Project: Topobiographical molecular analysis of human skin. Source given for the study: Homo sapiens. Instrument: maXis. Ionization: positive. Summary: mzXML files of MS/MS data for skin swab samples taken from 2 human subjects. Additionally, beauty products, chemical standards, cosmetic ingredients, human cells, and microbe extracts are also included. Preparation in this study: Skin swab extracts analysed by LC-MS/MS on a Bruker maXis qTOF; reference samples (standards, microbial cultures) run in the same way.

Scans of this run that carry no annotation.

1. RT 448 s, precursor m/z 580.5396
strong (>30%): 123.112 207.207 225.192 236.915 263.268 294.873 355.172 360.249 388.335 411.310 413.252 432.691 485.311 495.267 501.371 509.203 515.203 519.306 549.419 561.271 566.513 577.352

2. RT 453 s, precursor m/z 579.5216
strong (>30%): 207.785 267.154 280.178 281.290 297.128 299.291 323.230 359.355 385.210 413.264 415.264 463.271 499.690 505.401 537.292 537.435 552.519 557.349 563.521 572.055 577.352 577.471

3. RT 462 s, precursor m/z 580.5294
strong (>30%): 580.536
medium (5-30%): 123.119 197.057 211.205 212.247 269.287 327.204 334.238 365.188 381.313 383.323 384.742 385.085 393.238 399.227 427.334 449.380 492.161 543.798 577.373 577.519 578.576

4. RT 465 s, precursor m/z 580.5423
strong (>30%): 341.314 578.382 580.536
medium (5-30%): 129.097 190.169 237.016 247.171 258.254 289.089 307.069 323.130 327.197 350.171 363.018 393.206 416.209 458.404 493.410 543.383 565.425 577.357 578.423

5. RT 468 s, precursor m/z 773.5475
strong (>30%): 195.003 413.265 579.535 580.534
medium (5-30%): 184.065 237.043 265.979 271.262 282.102 299.250 301.145 327.791 372.104 385.228 388.284 415.264 423.057 481.140 517.182 581.546 629.562 771.563

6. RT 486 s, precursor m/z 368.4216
strong (>30%): 368.423
medium (5-30%): 129.050 211.063 212.203 227.166 257.220 259.185 268.260 297.234 315.168 323.223 327.269 331.329 341.230 348.194 350.264 355.074 358.123 366.141 366.223 366.280 366.394

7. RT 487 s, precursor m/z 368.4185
strong (>30%): 368.424
medium (5-30%): 189.112 209.034 212.134 239.265 255.853 264.081 268.264 315.850 316.681 323.230 342.249 355.065 359.242
weak (<5%): 293.870 324.236 333.185

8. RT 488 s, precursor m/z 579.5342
strong (>30%): 579.531
medium (5-30%): 99.078 105.033 161.074 202.977 205.188 207.218 255.230 270.159 277.793 281.278 321.138 325.149 327.229 338.297 440.332 443.727 448.318 451.275 485.289 577.370 577.519

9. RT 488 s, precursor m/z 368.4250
strong (>30%): 368.423
medium (5-30%): 97.101 111.040 157.083 169.079 184.891 195.235 219.178 242.283 268.262 311.023 323.219 324.236 327.258 335.319 341.241 341.402 344.806 349.337 350.271 366.219 366.375

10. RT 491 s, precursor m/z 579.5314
strong (>30%): 579.532
medium (5-30%): 109.095 123.117 125.132 137.060 184.113 207.205 263.272 321.149 388.857 398.222 439.348 457.396 475.364 481.267 509.428 517.381 564.418 576.344 577.323 577.375 577.513

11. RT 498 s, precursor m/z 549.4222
strong (>30%): 173.161 177.105 198.127 254.145 332.176 356.319 373.728 377.215 393.344 400.297 417.240 448.385 472.978 479.253 511.405 528.171 532.885 540.357 540.891 541.902 543.366 549.416

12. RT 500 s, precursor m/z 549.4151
strong (>30%): 213.166 254.135 265.159 270.205 341.348 371.241 385.343 406.251 417.248 419.216 464.479 487.442 510.481 529.525 540.893 542.407 543.272 543.858 546.379 546.470 547.359 547.466

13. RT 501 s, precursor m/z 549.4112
strong (>30%): 109.095 166.092 187.110 188.102 198.223 219.172 253.293 320.009 333.773 411.233 417.727 492.447 511.398 515.311 525.857 540.896 541.401 543.380 543.900 544.391 545.227 547.399

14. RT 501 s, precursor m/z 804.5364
strong (>30%): 413.264 414.268
medium (5-30%): 189.015 208.167 339.297 355.254 364.132 411.285 414.336 415.274 418.293 418.329 431.343 435.924 556.396 761.466 769.683 770.663 801.623 801.699 802.031 802.519

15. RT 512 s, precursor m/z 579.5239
strong (>30%): 579.532
medium (5-30%): 577.369
weak (<5%): 95.087 109.099 123.121 180.053 193.118 289.181 327.290 411.289 413.296 429.277 435.276 446.719 479.445 497.669 519.156 535.330 565.486 575.430 576.072 576.418

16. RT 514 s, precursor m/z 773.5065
strong (>30%): 195.001 580.527 771.659
medium (5-30%): 109.099 201.080 269.176 281.174 285.009 371.099 372.096 429.089 445.116 497.107 541.407 579.533 579.624 581.536 732.749 769.537 770.669 771.502 771.567

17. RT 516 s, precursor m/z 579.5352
strong (>30%): 579.533
medium (5-30%): 123.112 166.092 171.133 173.134 174.130 185.140 255.202 261.071 276.164 337.241 370.877 395.248 412.864 447.312 479.345 481.380 497.376 559.454 577.357 577.395 577.500

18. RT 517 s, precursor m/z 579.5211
strong (>30%): 109.101 173.074 209.118 233.189 289.238 314.212 327.233 340.224 341.076 387.137 389.296 403.271 428.251 499.418 506.340 519.369 544.442 561.544 575.539 576.397 577.405 577.441

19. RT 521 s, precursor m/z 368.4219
strong (>30%): 368.423
medium (5-30%): 129.984 140.994 167.001 198.125 203.082 245.071 253.103 258.862 268.267 296.234 308.098 310.304 311.886
weak (<5%): 311.153

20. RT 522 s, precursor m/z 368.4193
strong (>30%): 368.424
medium (5-30%): 113.054 229.200 256.204 268.262 284.304 306.313 366.367
weak (<5%): 186.890 265.272 282.276 366.169

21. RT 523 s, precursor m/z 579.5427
strong (>30%): 227.035 252.230 254.034 255.240 340.290 347.274 352.103 384.321 435.343 450.801 476.384 495.263 514.328 543.399 558.382 559.129 560.532 561.516 561.554 577.325 577.369 577.408

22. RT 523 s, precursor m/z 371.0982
strong (>30%): 368.424
medium (5-30%): 268.262 355.074 355.261 356.218 369.372 369.426
weak (<5%): 184.886 255.234 270.267 289.174 306.947 308.056 313.212 326.337 327.193 352.299 355.216 368.273 368.332 368.781 369.259

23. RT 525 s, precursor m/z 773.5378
strong (>30%): 195.000 579.533 580.534 581.542 769.663 770.666
medium (5-30%): 223.073 238.039 267.092 309.121 337.851 355.065 368.758 389.794 444.758 451.274 456.367 475.291 486.249 597.538 619.531 769.953

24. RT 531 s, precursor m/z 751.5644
strong (>30%): 565.516 566.525 579.531
medium (5-30%): 113.058 255.838 352.224 363.294 369.255 374.285 405.306 445.849 564.295 580.535 581.531 714.613 721.503 729.528 731.516 748.558 749.442 749.502 749.935

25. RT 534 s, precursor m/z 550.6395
strong (>30%): 166.013 223.064 272.187 297.073 298.343 313.187 344.127 371.290 377.304 417.053 433.937 497.429 518.997 528.002 528.482 528.999 535.469 536.444 540.898 545.942 548.366 548.456

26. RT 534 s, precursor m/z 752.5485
strong (>30%): 565.516 579.526 580.538
medium (5-30%): 191.111 327.218 337.124 356.334 434.239 483.346 509.320 538.044 552.500 566.523 581.544 597.169 604.202 638.378 642.031 730.807 740.435 750.567 750.605

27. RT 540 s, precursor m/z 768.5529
strong (>30%): 579.533
medium (5-30%): 164.989 228.130 229.206 277.916 300.258 353.255 355.318 414.292 419.656 485.578 540.394 566.508 578.332 580.531 581.543 629.540 656.422 765.461 765.507 766.175 766.531

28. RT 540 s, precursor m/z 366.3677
strong (>30%): 184.113 194.999 207.035 226.223 252.986 321.120 321.980 327.996 341.230 347.322 349.340 362.821 366.373
medium (5-30%): 166.044 310.308

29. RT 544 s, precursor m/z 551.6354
strong (>30%): 551.632
medium (5-30%): 113.090 117.957 194.203 271.141 281.047 294.245 298.343 313.177 350.885 385.749 395.216 399.044 438.814 467.299 505.307 508.512 535.454 537.961 540.500 549.407 549.493

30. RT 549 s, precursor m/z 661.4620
strong (>30%): 661.459
medium (5-30%): 117.088 161.094 199.117 221.139 254.976 271.233 289.847 290.235 343.266 349.256 380.234 383.240 388.927 421.242 467.370 489.354 489.495 490.358 566.475 615.310 627.685

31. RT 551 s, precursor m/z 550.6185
strong (>30%): 550.626
medium (5-30%): 107.964 125.131 141.112 223.064 257.925 265.162 298.340 300.352 313.184 327.200 371.087 382.829 471.742 478.478 482.983 513.313 528.989 533.422 536.508 540.001 548.459

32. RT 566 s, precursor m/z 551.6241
strong (>30%): 551.631
medium (5-30%): 137.134 181.117 209.008 209.115 221.134 253.255 281.054 329.991 353.995 393.230 418.431 485.354 519.355 520.330 525.296 527.988 532.885 544.373 545.032 548.332 549.345

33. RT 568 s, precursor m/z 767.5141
strong (>30%): 579.530 580.537
medium (5-30%): 115.074 189.041 263.164 299.268 300.252 308.167 331.673 351.299 428.799 479.414 512.993 538.020 580.390 727.472 732.485 746.524 763.572 764.519 765.548 767.524

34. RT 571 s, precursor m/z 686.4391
strong (>30%): 686.433
medium (5-30%): 213.160 232.130 243.114 265.865 282.052 289.150 297.093 336.763 355.074 371.104 373.103 385.386 407.298 429.079 429.276 431.087 442.237 483.210 484.080 498.361 667.952

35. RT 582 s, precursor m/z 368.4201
strong (>30%): 368.424
medium (5-30%): 124.078 245.186 309.198 325.325 342.281 366.134 366.284
weak (<5%): 161.124 196.122 232.931 268.257 283.249 285.845 309.002 322.126 322.305 333.246 363.374 365.093 366.226 366.318

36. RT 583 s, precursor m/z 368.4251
strong (>30%): 368.424
medium (5-30%): 326.291 366.143
weak (<5%): 215.062 267.082 268.256 282.276 282.904 283.259 302.071 311.310 321.124 322.308 323.212 324.339 327.078 327.193 349.133 353.034 366.169 366.360

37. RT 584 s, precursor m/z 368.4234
strong (>30%): 368.424
weak (<5%): 93.067 109.099 185.116 190.998 204.052 240.171 254.253 255.230 265.839 267.294 268.261 282.289 302.216 313.145 324.329 335.264 342.671 356.215 365.314 365.831 366.299

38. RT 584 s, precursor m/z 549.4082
strong (>30%): 135.118 147.117 221.093 243.151 296.193 297.289 309.688 336.861 341.351 377.810 417.243 423.241 452.373 465.152 484.509 489.490 499.272 515.962 519.523 532.407 546.289 547.344

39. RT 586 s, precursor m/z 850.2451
strong (>30%): 266.998 281.049 299.062 341.014 355.071 357.065 371.098 429.089 445.117
medium (5-30%): 223.062 224.064 250.964 282.049 285.007 297.082 301.054 356.069 359.027 372.100 373.098 430.088 446.114

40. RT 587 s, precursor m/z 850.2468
strong (>30%): 266.999 281.049 355.069 371.101 429.086 445.118
medium (5-30%): 207.031 223.061 267.998 282.049 285.011 297.081 299.063 341.017 342.017 356.070 357.063 359.025 372.101 373.099 431.087 447.117
